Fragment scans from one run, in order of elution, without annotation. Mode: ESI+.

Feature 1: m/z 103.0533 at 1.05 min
#Mass|Relative [%]
77.037|100
78.041|10
81.031|6
95.048|9
103.053|42

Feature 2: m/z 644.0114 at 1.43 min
#Mass|Relative [%]
140.077|11
157.097|14
175.117|14
183.075|14
191.089|11
225.999|12
245.165|14
259.091|14
262.100|18
270.108|12
286.143|13
311.081|20
341.185|20
367.205|11
379.308|15
399.155|16
433.109|11
447.731|14
457.197|12
476.150|14
486.221|13
498.044|12
592.796|16
602.035|11
631.986|14
641.330|12
642.290|17
644.007|100

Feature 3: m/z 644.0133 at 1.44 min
#Mass|Relative [%]
114.055|25
137.076|25
169.101|27
171.074|42
175.119|69
187.075|24
188.094|28
193.110|25
254.132|26
262.111|27
270.106|25
295.184|28
300.125|34
329.152|25
375.178|25
397.172|27
409.222|26
420.161|24
426.418|24
445.722|37
457.209|41
462.946|25
474.219|32
509.091|28
522.757|27
534.175|26
622.028|29
644.012|100

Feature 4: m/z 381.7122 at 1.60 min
#Mass|Relative [%]
84.043|11
86.094|15
101.106|6
115.088|6
119.048|27
120.079|15
129.063|10
129.102|50
130.105|8
136.075|100
146.090|6
147.040|10
147.109|7
155.079|6
156.077|13
181.097|25
211.120|10
215.139|40
230.133|7
239.150|19
240.139|18
252.081|16
254.149|9
268.170|9
270.148|6
291.687|6
301.113|7
343.233|9

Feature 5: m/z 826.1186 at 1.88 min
#Mass|Relative [%]
146.060|4
188.070|33
189.074|5
205.097|12
540.002|3
622.028|100
623.031|13

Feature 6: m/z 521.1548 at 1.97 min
#Mass|Relative [%]
84.045|14
102.057|12
130.049|13
146.026|100
148.024|7
148.057|11
174.023|8
183.118|8
188.074|16
195.079|7
197.127|9
202.089|8
205.116|7
213.087|7
217.066|76
230.133|8
231.095|10
233.114|6
241.084|44
243.099|7
245.061|46
246.062|15
259.095|81
260.098|10
263.183|8
376.037|6
393.106|7
435.228|14

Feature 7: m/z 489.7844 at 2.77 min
#Mass|Relative [%]
86.096|18
115.085|4
120.078|4
136.073|5
173.128|35
183.147|6
198.125|9
200.139|5
201.121|6
217.134|4
226.118|31
227.124|4
229.124|4
229.154|100
230.155|15
243.107|6
312.164|6
326.207|40
327.209|15
340.162|41
341.166|12
384.185|4
408.229|4
425.250|7
426.251|5
437.216|5
453.243|22
454.252|10

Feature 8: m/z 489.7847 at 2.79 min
#Mass|Relative [%]
86.095|17
87.055|6
110.068|3
120.078|11
129.103|5
136.076|8
173.128|39
198.124|7
201.121|10
217.081|4
226.119|25
227.121|4
229.155|100
230.158|17
235.142|6
245.130|20
309.160|4
323.142|4
326.208|43
327.212|13
340.161|48
341.169|8
357.181|3
425.255|14
426.249|4
437.219|11
453.243|21
454.250|10

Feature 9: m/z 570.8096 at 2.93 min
#Mass|Relative [%]
81.030|10
86.095|23
116.070|16
120.079|17
136.073|16
155.081|13
173.124|13
183.152|17
187.109|22
198.125|12
215.142|19
216.145|16
226.119|12
229.157|66
230.157|11
231.109|13
243.138|22
312.169|10
326.208|100
340.160|26
428.209|11
441.212|27
453.256|15
458.174|12
468.248|15
525.259|26
525.769|17
561.258|12

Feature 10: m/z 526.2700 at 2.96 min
#Mass|Relative [%]
86.094|13
116.069|8
120.080|9
127.086|10
155.084|12
183.151|8
216.120|12
217.134|38
229.154|100
230.157|13
245.130|15
263.139|8
286.181|16
313.154|16
315.174|9
325.159|10
341.149|11
343.164|13
344.169|10
353.148|13
361.174|25
371.166|11
379.188|10
389.168|13
399.196|22
400.206|10
425.210|13
474.740|10

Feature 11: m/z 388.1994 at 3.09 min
#Mass|Relative [%]
120.079|42
166.084|22
171.150|100
177.103|24
197.133|17
263.105|17
297.140|44
300.109|15
311.133|15
318.104|22
320.143|30
341.192|23
342.188|18
345.667|23
346.678|42
351.151|19
359.662|20
360.166|35
361.660|28
368.670|75
369.167|17
375.662|16
376.155|18
384.667|22

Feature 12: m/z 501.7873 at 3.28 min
#Mass|Relative [%]
86.096|35
136.073|45
155.083|67
159.114|13
183.146|28
185.163|44
188.080|15
213.159|41
217.132|69
218.137|15
229.154|100
230.156|16
233.128|20
245.130|41
261.120|22
268.166|23
278.147|17
286.178|48
326.164|14
341.201|15
352.192|13
364.119|14
369.138|15
383.225|59
399.198|20
408.186|19
463.568|18
465.176|13

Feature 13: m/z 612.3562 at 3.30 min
#Mass|Relative [%]
120.083|13
171.151|28
189.085|16
195.114|14
197.133|12
199.109|22
199.143|100
200.142|11
208.104|13
209.089|16
217.128|11
227.101|11
228.098|13
229.118|23
245.117|36
261.160|15
296.198|22
326.167|13
342.181|18
344.182|44
427.279|11
441.246|11
455.265|57
486.277|17
488.052|13
555.334|18
583.320|72
584.327|34

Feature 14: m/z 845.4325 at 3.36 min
#Mass|Relative [%]
84.080|71
86.096|100
87.098|59
116.073|57
136.075|56
159.090|72
185.129|67
187.110|93
187.147|58
198.078|58
203.101|52
211.103|58
311.085|56
333.064|66
337.232|60
355.048|70
359.152|51
432.972|53
493.724|55
527.311|71
594.380|53
653.224|55
655.863|51
676.339|52
690.326|56
718.359|57
756.261|53
831.437|66

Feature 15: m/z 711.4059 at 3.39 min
#Mass|Relative [%]
86.096|18
120.077|6
197.134|6
199.107|13
226.120|6
227.101|36
229.118|11
247.133|17
296.198|6
298.177|7
342.178|9
344.183|100
345.185|18
376.660|6
379.233|8
400.980|7
428.215|8
454.224|10
457.755|6
468.319|9
472.225|8
478.304|10
496.313|22
497.314|8
583.328|30
584.318|14
627.836|6
673.380|6

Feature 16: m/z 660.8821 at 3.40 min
#Mass|Relative [%]
86.095|14
101.069|7
120.080|9
169.132|12
197.130|33
199.109|18
227.103|58
228.105|9
229.154|7
242.150|6
247.130|13
295.192|8
296.198|63
326.172|12
342.180|21
344.181|100
345.183|22
355.050|6
358.211|8
367.266|11
395.263|13
427.272|12
455.264|16
472.287|6
486.268|8
492.323|9
583.323|37
584.324|12

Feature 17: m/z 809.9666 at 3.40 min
#Mass|Relative [%]
86.097|3
120.081|4
195.116|4
200.141|5
201.123|6
215.145|4
229.154|4
245.129|3
263.143|14
264.142|5
333.061|4
360.193|100
361.193|18
409.240|3
453.276|3
459.260|4
467.269|4
517.314|3
535.322|3
633.323|3
639.368|4
674.322|3
764.432|5

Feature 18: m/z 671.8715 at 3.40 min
#Mass|Relative [%]
86.094|19
120.082|29
159.106|11
169.132|76
197.127|100
201.120|15
221.103|13
245.195|10
249.120|16
296.196|91
297.198|21
333.069|11
341.176|13
344.150|12
355.043|12
367.271|38
395.261|49
396.269|19
409.682|12
458.910|10
473.078|11
474.752|38
494.396|11
504.524|11
515.239|12
565.258|20
662.857|13
671.874|32

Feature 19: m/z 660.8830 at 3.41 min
#Mass|Relative [%]
84.043|11
86.095|24
120.079|7
126.054|11
129.101|6
197.128|34
198.133|6
199.106|17
227.104|49
229.120|13
247.130|10
296.195|39
297.198|8
342.184|13
343.194|12
344.182|100
345.184|14
358.217|8
367.272|8
395.267|22
396.269|7
454.232|6
455.265|23
456.273|7
486.279|8
492.320|13
583.326|32
584.328|12

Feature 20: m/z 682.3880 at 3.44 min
#Mass|Relative [%]
102.055|21
169.130|16
199.184|15
226.119|18
242.147|20
243.139|21
264.138|27
286.105|14
340.164|30
357.188|15
360.189|100
408.712|13
436.244|13
440.738|17
453.245|30
477.499|13
490.994|14
524.304|15
528.284|19
537.294|16
540.247|13
569.968|13
577.305|13
620.200|14
631.839|13
635.366|13
637.799|15
638.354|16

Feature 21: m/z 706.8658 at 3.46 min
#Mass|Relative [%]
86.095|22
169.131|18
187.145|13
197.129|21
227.104|28
230.114|100
245.134|15
300.153|13
337.222|39
365.218|16
366.226|22
383.226|32
397.730|16
411.225|26
412.225|19
413.189|17
472.908|13
511.316|13
535.833|14
556.276|13
575.298|14
581.345|17
585.827|13
609.344|42
644.009|21
688.309|13
692.660|16
693.442|13

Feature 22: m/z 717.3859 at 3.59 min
#Mass|Relative [%]
120.080|15
133.059|15
141.973|16
148.058|16
169.135|19
199.141|16
201.122|19
217.141|16
229.118|20
230.117|17
245.112|100
373.164|17
381.222|24
398.843|17
410.201|16
427.275|23
442.266|28
455.276|21
456.261|27
475.718|16
508.271|62
518.216|15
538.929|22
580.246|19
583.324|84
598.629|16
607.346|19
608.343|23

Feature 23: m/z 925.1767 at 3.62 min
#Mass|Relative [%]
84.044|9
201.132|9
227.100|11
244.129|12
344.181|100
367.109|18
381.122|9
398.207|12
414.193|11
429.714|16
455.264|11
458.262|10
551.262|10
553.793|10
554.350|9
583.327|19
638.390|11
656.315|10
661.380|13
797.419|17
798.399|9
804.363|13
818.955|9
822.087|9
849.551|10
851.115|9
856.999|13
868.756|9

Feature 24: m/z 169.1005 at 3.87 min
#Mass|Relative [%]
79.052|9
84.960|100
85.028|9
88.993|17
90.976|10
114.088|10
131.007|13
143.003|9
149.015|10
154.069|6

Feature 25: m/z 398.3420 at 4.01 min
#Mass|Relative [%]
84.080|6
84.959|5
106.064|6
115.962|15
116.972|7
131.000|5
133.066|8
133.970|6
142.072|5
174.041|6
188.915|6
204.953|6
208.966|7
239.988|8
242.048|5
246.918|8
270.958|14
276.901|5
282.866|5
283.901|7
305.843|8
335.121|5
352.954|8
354.883|7
354.923|6
395.167|6
396.307|5
398.342|100

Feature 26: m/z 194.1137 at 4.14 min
#Mass|Relative [%]
107.049|71
108.961|6
111.998|8
117.029|7
118.984|6
134.873|7
135.043|100
152.934|8
164.989|8
168.107|9
169.135|7
188.925|10
194.114|24

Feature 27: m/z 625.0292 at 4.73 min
#Mass|Relative [%]
393.972|5
475.993|4
477.990|6
540.007|15
558.015|5
622.028|100
623.032|19

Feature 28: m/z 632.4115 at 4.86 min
#Mass|Relative [%]
245.153|3
355.263|100
356.267|24
373.273|22
374.277|5
431.276|8
447.242|18
448.244|4
465.254|24
466.257|8
483.262|6

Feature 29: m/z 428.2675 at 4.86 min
#Mass|Relative [%]
213.163|4
245.153|5
337.254|5
355.263|100
356.266|29
373.272|6
411.221|5

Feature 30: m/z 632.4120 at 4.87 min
#Mass|Relative [%]
245.153|3
337.251|6
355.263|100
356.267|26
373.274|24
374.276|7
410.261|3
431.277|14
447.241|15
448.245|4
465.253|29
466.260|7
483.262|7

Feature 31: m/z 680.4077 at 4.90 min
#Mass|Relative [%]
355.263|100
356.267|20
373.275|61
374.276|5
410.267|5
419.767|9
428.265|9
428.772|8
429.226|4
431.274|7
437.775|4
447.238|18
465.250|9
466.255|6
467.258|4
483.259|8
492.795|4
606.401|4
614.402|5
614.910|6
615.422|5
618.328|5
623.407|9
624.401|4
632.909|6
633.419|6
643.239|4
652.395|7

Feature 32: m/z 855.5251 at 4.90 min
#Mass|Relative [%]
192.101|4
245.152|4
355.274|4
417.236|6
431.287|8
432.280|4
439.158|5
445.220|4
447.239|26
448.253|10
449.246|5
452.748|3
453.254|4
458.774|4
465.254|42
466.255|12
483.257|10
484.265|7
505.922|4
597.348|5
609.320|3
651.386|4
731.329|6
764.789|3
813.128|3
817.096|3
822.860|4
855.531|100

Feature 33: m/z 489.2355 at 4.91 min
#Mass|Relative [%]
80.947|28
147.074|9
157.105|8
252.188|8
294.232|8
355.265|16
393.212|13
411.221|32
420.228|8
429.230|38
431.277|68
432.268|15
433.242|25
435.251|7
438.743|8
447.241|82
448.244|9
449.304|9
450.500|9
453.263|63
454.278|17
456.243|9
465.250|100
466.254|28
467.259|10
471.271|8
479.762|9
483.257|25

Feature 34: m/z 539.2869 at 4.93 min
#Mass|Relative [%]
111.045|9
128.954|20
132.988|9
177.090|11
182.115|11
200.952|11
251.180|10
298.860|16
321.073|8
338.104|20
356.275|8
414.101|13
426.179|8
431.271|10
435.021|9
437.855|11
443.154|12
447.248|100
448.244|22
453.268|13
456.242|25
456.300|15
465.247|90
475.231|13
483.263|21
484.835|12
493.251|17
502.284|9

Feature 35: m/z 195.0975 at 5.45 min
#Mass|Relative [%]
91.051|7
95.052|8
97.067|5
107.029|6
107.049|55
108.050|5
121.026|7
135.044|100
136.045|7
137.069|6
141.145|8
153.006|9
154.949|7
164.981|6

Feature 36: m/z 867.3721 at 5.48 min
#Mass|Relative [%]
132.987|3
242.941|3
248.926|5
250.105|4
437.192|4
438.197|4
438.223|3
452.655|4
453.169|100
454.167|16
455.171|11
471.106|5
742.749|4

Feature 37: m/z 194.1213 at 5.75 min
#Mass|Relative [%]
77.038|5
107.048|77
107.085|9
121.039|9
126.080|8
128.934|7
128.955|11
129.956|7
133.066|11
135.043|100
135.066|13
135.977|7
136.046|19
137.069|5
149.111|8
151.086|6
162.074|7
178.968|8
190.940|5
194.120|6

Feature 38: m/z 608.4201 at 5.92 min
#Mass|Relative [%]
149.130|4
339.271|6
357.278|100
358.282|30
394.259|4
403.267|4
431.246|18
432.255|4
449.258|22
450.256|5
467.269|12
468.274|5

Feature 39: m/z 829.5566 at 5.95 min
#Mass|Relative [%]
357.278|7
415.279|4
416.286|5
433.290|4
437.197|19
437.264|100
438.199|4
438.268|28
468.270|4
757.511|5
758.529|4
829.555|6

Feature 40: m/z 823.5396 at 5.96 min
#Mass|Relative [%]
217.119|5
223.000|5
311.132|4
403.139|7
415.276|8
416.283|4
431.269|18
432.265|5
433.235|5
435.174|5
435.253|6
437.190|4
437.263|15
444.995|4
449.262|5
450.285|6
467.261|6
468.277|4
554.205|5
609.206|5
610.170|4
619.396|6
627.389|16
627.898|10
628.399|10
771.968|8
800.977|4
823.541|100

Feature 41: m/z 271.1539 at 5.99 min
#Mass|Relative [%]
82.070|94
100.076|71
102.127|55
131.002|71
146.992|69
167.090|84
202.965|63
205.074|55
214.009|41
220.060|47
227.044|80
228.177|100
230.053|73
254.247|84
260.932|57

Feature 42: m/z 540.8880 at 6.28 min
#Mass|Relative [%]
82.946|9
107.049|8
141.964|11
161.022|7
170.166|6
187.905|9
200.950|100
226.949|16
280.900|7
284.291|11
294.892|6
341.020|9
375.408|5
384.810|6
404.973|6
437.270|10
493.044|7
499.313|9

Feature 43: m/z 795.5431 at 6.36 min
#Mass|Relative [%]
90.976|13
136.078|14
158.962|19
194.959|10
200.945|10
203.004|13
226.951|18
233.918|9
265.927|13
277.206|11
294.944|15
329.153|11
338.856|9
339.837|21
368.227|12
380.093|12
380.842|11
385.802|10
387.873|10
438.814|10
457.855|10
499.937|11
549.157|9
570.895|9
580.950|10
582.907|10
610.997|9
795.544|100

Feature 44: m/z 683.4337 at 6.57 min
#Mass|Relative [%]
80.943|7
90.975|7
176.976|7
184.890|16
200.949|7
216.942|6
218.922|6
226.872|6
226.953|6
249.209|5
252.877|7
256.965|8
274.138|6
310.841|11
328.093|6
347.094|7
352.816|8
355.259|10
364.872|8
394.899|6
398.408|6
415.098|6
456.785|7
600.175|6
647.542|8
666.787|7
681.478|6
683.441|100

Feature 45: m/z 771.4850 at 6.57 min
#Mass|Relative [%]
90.974|9
128.951|11
158.964|19
159.966|11
161.130|11
174.028|16
175.145|12
200.948|15
226.949|42
253.866|13
294.860|10
339.267|9
345.232|11
349.050|9
357.276|36
358.286|11
360.862|9
362.853|14
362.926|25
364.930|10
369.074|12
430.847|9
437.195|15
568.220|9
588.728|11
627.544|10
731.008|9
771.488|100

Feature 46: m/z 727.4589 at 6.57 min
#Mass|Relative [%]
90.972|7
167.896|8
184.888|8
197.122|8
200.955|7
207.016|8
226.216|6
226.953|7
239.099|8
243.124|6
252.872|6
264.930|12
320.862|10
336.919|9
338.332|6
348.948|8
374.907|6
388.846|8
389.235|7
394.892|9
421.337|7
437.263|6
456.827|10
460.838|9
536.808|9
636.852|6
725.438|8
727.453|100

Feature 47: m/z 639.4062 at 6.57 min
#Mass|Relative [%]
109.064|6
130.956|7
189.163|8
200.954|11
232.906|7
264.925|6
279.125|6
279.187|7
301.143|20
315.190|8
342.907|5
346.789|10
368.968|7
370.847|6
377.223|7
391.290|8
434.705|7
437.245|6
446.903|7
456.933|7
531.388|5
573.252|12
584.272|6
636.391|7
636.436|7
637.124|7
637.455|5
639.409|100

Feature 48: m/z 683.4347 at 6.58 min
#Mass|Relative [%]
184.898|4
211.985|3
226.968|3
231.090|4
242.945|3
265.140|5
270.984|4
271.176|6
277.111|4
296.893|3
300.070|5
320.861|3
321.144|5
342.945|3
343.273|4
345.240|11
350.142|4
389.145|5
389.783|3
394.888|3
395.278|3
398.898|3
401.255|3
413.816|4
438.206|4
453.721|5
613.003|3
683.431|100

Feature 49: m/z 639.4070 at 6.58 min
#Mass|Relative [%]
128.948|4
140.069|5
162.906|3
184.887|3
200.954|6
203.061|4
216.943|5
279.144|5
283.270|6
295.147|4
295.961|5
302.855|3
305.683|3
310.928|3
345.231|4
357.045|3
377.239|4
422.160|3
422.820|3
484.794|3
497.342|4
518.102|4
542.977|3
569.478|4
636.138|3
636.892|3
637.123|6
639.408|100

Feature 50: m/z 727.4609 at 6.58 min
#Mass|Relative [%]
90.972|6
158.960|4
182.131|5
182.896|5
184.878|5
200.962|8
202.004|7
218.924|6
252.883|13
253.876|6
264.928|7
292.019|5
316.878|6
320.865|31
360.322|4
378.892|5
381.140|8
384.834|4
388.833|5
408.888|5
410.756|6
464.262|6
477.204|10
500.144|5
510.819|6
688.518|7
724.419|6
727.461|100

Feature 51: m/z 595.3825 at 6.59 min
#Mass|Relative [%]
111.038|7
142.934|6
162.074|6
184.105|8
184.878|6
200.954|5
216.946|6
246.028|10
248.134|10
252.878|17
253.877|5
284.294|7
293.206|5
315.188|5
320.863|7
331.339|5
342.799|6
346.788|5
348.153|5
357.150|6
409.103|5
437.201|6
489.122|5
537.357|7
575.350|6
592.528|6
593.570|7
595.381|100

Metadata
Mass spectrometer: maXis
Time: 72 h anaerobic incubation
Run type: medium control
Method: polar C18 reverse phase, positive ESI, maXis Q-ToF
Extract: methanol
Data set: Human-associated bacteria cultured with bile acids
